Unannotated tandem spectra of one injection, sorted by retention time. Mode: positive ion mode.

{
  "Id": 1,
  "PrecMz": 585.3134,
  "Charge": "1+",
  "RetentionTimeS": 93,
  "mz_values": [73.0289, 86.0606, 89.0603, 92.0228, 97.9869, 105.1321, 116.9682, 155.8388, 195.0361, 255.7859, 265.1365, 340.9650],
  "intensity_values": [5, 5, 4, 11, 3, 2, 73, 2, 100, 3, 2, 3]
}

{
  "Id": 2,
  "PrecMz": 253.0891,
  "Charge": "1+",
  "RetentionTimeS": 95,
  "mz_values": [58.0659, 59.0612, 104.1074, 108.9268, 110.0715, 116.9683, 132.9631, 168.9835, 195.0362],
  "intensity_values": [3, 100, 4, 12, 4, 42, 4, 8, 44]
}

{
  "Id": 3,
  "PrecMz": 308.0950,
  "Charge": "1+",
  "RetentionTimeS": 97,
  "mz_values": [58.0660, 114.0665, 116.9682, 134.9787, 152.9893, 195.0361, 196.0399],
  "intensity_values": [2, 21, 67, 3, 2, 100, 3]
}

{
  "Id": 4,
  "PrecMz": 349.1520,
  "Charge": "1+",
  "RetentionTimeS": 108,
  "mz_values": [57.0707, 58.0659, 60.0814, 101.9746, 136.0478, 140.1432, 147.9626, 151.0499, 183.0412, 209.9439, 234.1235, 235.1078, 244.1075, 258.0961, 275.1752, 307.1143, 318.1810, 349.1512],
  "intensity_values": [9, 4, 1, 1, 1, 3, 1, 1, 1, 2, 4, 2, 1, 1, 2, 1, 32, 100]
}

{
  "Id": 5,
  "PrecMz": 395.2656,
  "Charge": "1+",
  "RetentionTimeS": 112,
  "mz_values": [57.0707, 58.0659, 234.1230, 235.1069, 244.1080, 275.1754, 318.1810, 319.1853, 334.2110, 350.2070, 351.2101, 395.2641],
  "intensity_values": [9, 4, 4, 3, 2, 2, 48, 3, 3, 100, 7, 11]
}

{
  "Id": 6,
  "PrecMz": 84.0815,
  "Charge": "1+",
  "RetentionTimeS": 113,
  "mz_values": [53.0031, 53.9983, 54.0107, 55.0186, 55.0551, 59.0496, 67.9900, 84.0814],
  "intensity_values": [92, 5, 5, 8, 62, 5, 22, 100]
}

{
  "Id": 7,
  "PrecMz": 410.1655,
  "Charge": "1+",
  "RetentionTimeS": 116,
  "mz_values": [57.0707, 59.0612, 60.0816, 116.9684, 195.0362, 217.0179, 234.1236, 235.1075, 244.1083, 275.1757, 292.2012, 318.1810, 319.1852, 350.2071, 351.2110, 410.1651],
  "intensity_values": [11, 13, 13, 3, 4, 23, 6, 4, 3, 4, 4, 58, 6, 100, 12, 94]
}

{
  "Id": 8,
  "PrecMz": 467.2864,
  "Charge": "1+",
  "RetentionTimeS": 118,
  "mz_values": [50.0292, 57.0707, 59.0499, 89.0604, 116.9682, 133.0860, 181.0610, 195.0365, 250.1178, 264.1341, 273.1083, 282.1447, 283.1479, 348.1908, 366.2020, 367.2050, 374.2435, 409.1649, 450.2594, 451.2617],
  "intensity_values": [4, 46, 2, 10, 4, 3, 7, 4, 6, 5, 2, 100, 6, 5, 88, 6, 13, 4, 97, 11]
}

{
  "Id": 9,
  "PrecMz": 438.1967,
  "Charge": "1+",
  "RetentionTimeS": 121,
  "mz_values": [57.0707, 58.0740, 209.1284, 210.1315, 276.1782, 292.2018, 293.2098, 294.1872, 302.1860, 303.1891, 304.1919, 376.2592, 377.2621, 378.2649, 438.1956],
  "intensity_values": [7, 2, 5, 4, 3, 3, 4, 5, 4, 11, 2, 15, 100, 24, 8]
}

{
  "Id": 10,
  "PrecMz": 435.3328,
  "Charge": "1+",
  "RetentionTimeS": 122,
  "mz_values": [57.0707, 59.0612, 60.0816, 209.1284, 275.1749, 292.2016, 293.1855, 302.1860, 376.2591, 377.2619, 435.3321],
  "intensity_values": [5, 22, 4, 5, 2, 5, 6, 11, 100, 3, 7]
}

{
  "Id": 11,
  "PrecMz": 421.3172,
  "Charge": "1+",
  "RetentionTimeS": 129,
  "mz_values": [57.0707, 209.1287, 292.2020, 293.1850, 302.1861, 376.2593, 377.2621, 421.3171],
  "intensity_values": [4, 4, 4, 5, 8, 100, 10, 16]
}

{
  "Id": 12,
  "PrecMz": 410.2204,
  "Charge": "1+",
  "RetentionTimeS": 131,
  "mz_values": [57.0707, 59.0499, 89.0602, 159.0318, 159.1380, 160.0158, 217.0178, 242.1052, 243.0892, 252.0899, 273.1597, 308.1523, 309.1368, 326.1625, 327.1426, 336.1470, 337.1512, 374.2432, 392.2085, 410.2203],
  "intensity_values": [16, 2, 1, 1, 1, 1, 22, 3, 5, 2, 1, 1, 1, 11, 2, 9, 1, 1, 1, 100]
}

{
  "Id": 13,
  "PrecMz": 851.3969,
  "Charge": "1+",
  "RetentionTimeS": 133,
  "mz_values": [59.0499, 87.0446, 89.0602, 101.0965, 103.0757, 133.0860, 145.1221, 159.1379, 303.1198, 437.1932, 438.1966],
  "intensity_values": [13, 2, 16, 4, 4, 5, 3, 5, 2, 100, 8]
}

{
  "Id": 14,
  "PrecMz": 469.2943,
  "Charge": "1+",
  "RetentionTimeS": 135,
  "mz_values": [57.0708, 59.0612, 60.0816, 89.0603, 97.0054, 326.1622, 336.1475, 409.1732, 410.2204, 411.2232, 469.2924],
  "intensity_values": [11, 49, 13, 4, 4, 8, 6, 5, 100, 5, 16]
}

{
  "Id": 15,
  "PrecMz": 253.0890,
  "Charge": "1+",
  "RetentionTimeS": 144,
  "mz_values": [59.0612, 95.0858, 107.0861, 108.9269, 109.1015, 116.9682, 126.9371, 132.9630, 168.9837, 195.0359, 195.1025, 197.0807, 211.0309, 221.1534],
  "intensity_values": [100, 5, 2, 30, 2, 46, 7, 8, 20, 41, 6, 3, 2, 5]
}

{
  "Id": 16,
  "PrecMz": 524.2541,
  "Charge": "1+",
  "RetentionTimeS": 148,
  "mz_values": [57.0708, 59.0499, 59.0612, 83.0497, 89.0601, 117.0102, 135.0202, 147.0205, 165.0310, 175.0153, 227.0472, 231.0776, 275.0670, 313.1189, 321.0294, 331.1302, 332.1333, 339.0414, 377.0913, 387.1932, 395.1017, 433.1532, 451.1642, 452.1683],
  "intensity_values": [3, 3, 4, 9, 3, 8, 3, 4, 11, 16, 2, 3, 5, 3, 3, 34, 2, 3, 11, 14, 23, 13, 100, 7]
}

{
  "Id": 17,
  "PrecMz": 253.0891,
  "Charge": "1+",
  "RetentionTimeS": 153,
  "mz_values": [59.0612, 92.0198, 95.0862, 108.9269, 109.1016, 116.9683, 126.9373, 132.9632, 133.0649, 134.0681, 168.9839, 195.0361, 197.1179],
  "intensity_values": [100, 5, 2, 24, 4, 53, 5, 8, 11, 18, 15, 43, 2]
}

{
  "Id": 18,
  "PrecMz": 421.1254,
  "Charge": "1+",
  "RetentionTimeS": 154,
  "mz_values": [57.0706, 81.0452, 85.0291, 92.0178, 92.0240, 99.0022, 107.0858, 127.0353, 133.0450, 151.0351, 151.9914, 153.0509, 154.0546, 163.9912, 168.0619, 175.0157, 179.0019, 180.0224, 184.0168, 211.0285, 217.0554, 260.0614, 281.8677, 291.0537, 292.2005, 293.0342, 302.1869, 319.0462, 349.0960, 351.4008, 361.0928, 376.2594, 393.1205, 394.2685, 405.1594, 421.1242],
  "intensity_values": [4, 8, 4, 5, 14, 2, 2, 18, 19, 28, 5, 100, 2, 5, 12, 3, 10, 2, 2, 4, 3, 4, 2, 2, 4, 4, 4, 35, 34, 2, 22, 78, 2, 3, 16, 67]
}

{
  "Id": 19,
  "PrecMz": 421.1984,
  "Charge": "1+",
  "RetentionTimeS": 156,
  "mz_values": [57.0707, 59.0501, 59.0611, 60.0816, 67.0548, 78.0747, 78.9075, 81.0705, 85.0291, 95.0861, 151.0349, 153.0514, 177.9635, 189.0241, 214.1824, 292.2039, 293.1851, 302.1870, 322.7093, 332.8914, 349.0969, 352.2683, 376.2588, 383.9519, 421.1990],
  "intensity_values": [3, 1, 2, 3, 2, 1, 1, 2, 17, 2, 2, 10, 1, 1, 1, 3, 2, 4, 2, 2, 3, 1, 51, 1, 100]
}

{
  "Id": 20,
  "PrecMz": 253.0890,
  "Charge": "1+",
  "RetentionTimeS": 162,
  "mz_values": [59.0612, 108.9268, 116.9682, 132.9631, 168.9840, 195.0361],
  "intensity_values": [100, 19, 44, 6, 14, 40]
}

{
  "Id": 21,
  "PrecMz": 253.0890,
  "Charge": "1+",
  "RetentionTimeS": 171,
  "mz_values": [59.0612, 92.0207, 108.9268, 116.9682, 132.9630, 150.9559, 168.9839, 195.0360],
  "intensity_values": [100, 4, 18, 44, 6, 4, 12, 47]
}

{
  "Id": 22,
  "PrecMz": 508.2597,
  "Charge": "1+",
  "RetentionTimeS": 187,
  "mz_values": [57.0707, 59.0612, 60.0816, 83.0498, 92.0194, 92.0244, 97.0052, 117.0102, 147.0201, 149.0360, 165.0316, 243.0179, 417.1579, 449.1851, 450.1869],
  "intensity_values": [6, 100, 15, 19, 3, 2, 7, 42, 12, 3, 12, 30, 2, 41, 3]
}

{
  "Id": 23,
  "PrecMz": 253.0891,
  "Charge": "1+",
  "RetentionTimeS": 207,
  "mz_values": [59.0612, 92.0214, 108.9269, 116.9683, 126.9371, 132.9630, 150.9558, 168.9837, 195.0362],
  "intensity_values": [100, 3, 24, 51, 3, 7, 3, 14, 37]
}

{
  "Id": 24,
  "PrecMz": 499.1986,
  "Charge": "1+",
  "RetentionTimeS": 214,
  "mz_values": [59.0612, 60.0816, 71.0862, 86.0970, 87.1002, 104.1073, 124.9998, 127.0037, 184.0732, 185.0768, 186.0777, 187.0129, 187.0810, 250.9838, 457.1515, 480.3370, 499.1983],
  "intensity_values": [7, 7, 2, 20, 7, 3, 12, 3, 100, 43, 38, 3, 2, 9, 8, 2, 21]
}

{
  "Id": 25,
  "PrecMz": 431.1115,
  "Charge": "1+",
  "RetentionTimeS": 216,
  "mz_values": [60.0814, 85.0654, 95.0261, 116.9681, 195.0360, 225.0437, 237.0827, 296.3299, 322.9288, 347.7776],
  "intensity_values": [3, 5, 3, 100, 70, 3, 62, 2, 3, 3]
}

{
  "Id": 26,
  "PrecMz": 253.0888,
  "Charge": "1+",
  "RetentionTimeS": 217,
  "mz_values": [59.0612, 108.9268, 116.9681, 126.9372, 132.9628, 150.9557, 168.9838, 195.0360, 211.0311],
  "intensity_values": [100, 24, 45, 4, 6, 3, 18, 46, 2]
}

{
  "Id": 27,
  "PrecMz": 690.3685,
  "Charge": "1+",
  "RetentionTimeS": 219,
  "mz_values": [60.0816, 86.0970, 124.9999, 184.0732, 185.0769, 496.3397, 497.3438],
  "intensity_values": [3, 12, 6, 100, 2, 25, 3]
}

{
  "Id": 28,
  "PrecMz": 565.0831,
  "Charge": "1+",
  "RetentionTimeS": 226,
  "mz_values": [89.0602, 116.9683, 118.9838, 133.0858, 134.9787, 159.0148, 184.8560, 192.8985, 195.0361, 196.0399, 268.9494, 310.9988, 329.0071, 353.0429, 371.0542, 372.0568, 547.3327],
  "intensity_values": [12, 59, 4, 5, 3, 3, 3, 2, 100, 3, 7, 7, 9, 3, 68, 4, 4]
}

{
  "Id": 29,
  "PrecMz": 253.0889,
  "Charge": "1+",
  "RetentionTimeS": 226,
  "mz_values": [59.0612, 69.0708, 71.0862, 81.0706, 83.0863, 95.0861, 108.9268, 109.1017, 116.9682, 126.9371, 132.9631, 150.9553, 168.9839, 193.0030, 195.0359],
  "intensity_values": [100, 2, 3, 2, 4, 5, 27, 4, 48, 4, 10, 4, 21, 2, 44]
}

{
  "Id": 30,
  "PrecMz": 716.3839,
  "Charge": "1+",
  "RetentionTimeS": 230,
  "mz_values": [60.0816, 86.0970, 92.0203, 125.0000, 184.0732, 185.0768, 522.3555, 523.3589],
  "intensity_values": [2, 12, 3, 8, 100, 2, 25, 3]
}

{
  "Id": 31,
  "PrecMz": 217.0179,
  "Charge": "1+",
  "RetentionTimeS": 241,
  "mz_values": [74.0972, 86.0970, 92.0188, 92.0242, 95.0854, 98.0968, 128.1075, 130.0320, 156.1385, 170.1176, 173.0806, 217.0182],
  "intensity_values": [10, 14, 14, 16, 7, 13, 7, 17, 16, 11, 12, 100]
}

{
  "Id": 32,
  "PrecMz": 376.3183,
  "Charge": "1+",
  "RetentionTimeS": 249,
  "mz_values": [57.0706, 69.0706, 71.0863, 92.0217, 109.1016, 302.1872, 334.2534, 376.3182],
  "intensity_values": [1, 1, 1, 2, 1, 1, 1, 100]
}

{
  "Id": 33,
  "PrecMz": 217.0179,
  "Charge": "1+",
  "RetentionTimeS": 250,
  "mz_values": [74.0972, 86.0968, 92.0194, 98.0967, 116.9684, 130.0326, 156.1387, 175.0155, 217.0177],
  "intensity_values": [8, 7, 26, 10, 6, 21, 8, 11, 100]
}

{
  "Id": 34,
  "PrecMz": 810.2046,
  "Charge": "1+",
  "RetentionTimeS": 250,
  "mz_values": [59.0499, 92.0202, 98.0968, 156.1383, 174.1487, 184.0735, 498.1502, 557.1637, 558.1703, 616.1763, 616.2805, 617.1787, 810.2018],
  "intensity_values": [2, 8, 6, 21, 8, 3, 13, 45, 6, 100, 2, 15, 4]
}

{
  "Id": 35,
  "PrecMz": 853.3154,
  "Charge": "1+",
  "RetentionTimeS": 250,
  "mz_values": [98.0969, 156.1383, 198.1854, 217.0179, 218.0224, 557.1625, 558.1641, 614.1652, 616.1763, 617.1823, 659.2873, 660.2875],
  "intensity_values": [7, 7, 4, 100, 3, 6, 4, 6, 12, 9, 31, 4]
}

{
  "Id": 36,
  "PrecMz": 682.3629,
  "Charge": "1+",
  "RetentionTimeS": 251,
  "mz_values": [57.0707, 83.0497, 92.0229, 117.1134, 147.1166, 227.0467, 239.0466, 337.0233, 393.0856, 469.1154, 525.1813, 526.1833, 581.2420, 582.2457, 637.3052, 637.4132, 638.3085, 682.3625],
  "intensity_values": [19, 16, 8, 2, 14, 3, 7, 44, 20, 11, 35, 2, 70, 9, 83, 2, 10, 100]
}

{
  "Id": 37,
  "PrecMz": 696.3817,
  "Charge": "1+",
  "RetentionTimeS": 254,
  "mz_values": [57.0707, 59.0612, 60.0816, 83.0498, 147.1167, 337.0235, 393.0853, 469.1169, 525.1801, 581.2422, 637.3042, 696.3762],
  "intensity_values": [3, 100, 97, 5, 3, 12, 5, 3, 8, 17, 19, 8]
}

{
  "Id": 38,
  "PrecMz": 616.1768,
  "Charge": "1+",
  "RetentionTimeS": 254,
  "mz_values": [61.9078, 89.0602, 92.0228, 497.1460, 498.1503, 499.1535, 543.1470, 557.1635, 558.1671, 616.1765],
  "intensity_values": [2, 1, 1, 1, 28, 4, 1, 47, 6, 100]
}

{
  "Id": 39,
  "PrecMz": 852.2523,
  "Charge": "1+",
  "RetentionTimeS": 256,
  "mz_values": [92.0211, 217.0178, 498.1498, 557.1638, 558.1662, 616.1768, 617.1812, 852.2507],
  "intensity_values": [2, 5, 11, 40, 5, 100, 12, 6]
}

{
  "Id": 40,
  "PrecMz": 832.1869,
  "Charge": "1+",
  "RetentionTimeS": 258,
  "mz_values": [59.0499, 73.0290, 87.0448, 89.0603, 92.0196, 116.9682, 142.9927, 195.0361, 196.0404, 208.0067, 498.1483, 521.1382, 522.1426, 544.0352, 594.1711, 638.1584, 656.1690, 832.1870],
  "intensity_values": [13, 3, 2, 9, 2, 69, 2, 100, 10, 2, 4, 27, 4, 2, 19, 3, 14, 34]
}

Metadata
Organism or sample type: Homo sapiens
Instrument: Q-Exactive MS
Study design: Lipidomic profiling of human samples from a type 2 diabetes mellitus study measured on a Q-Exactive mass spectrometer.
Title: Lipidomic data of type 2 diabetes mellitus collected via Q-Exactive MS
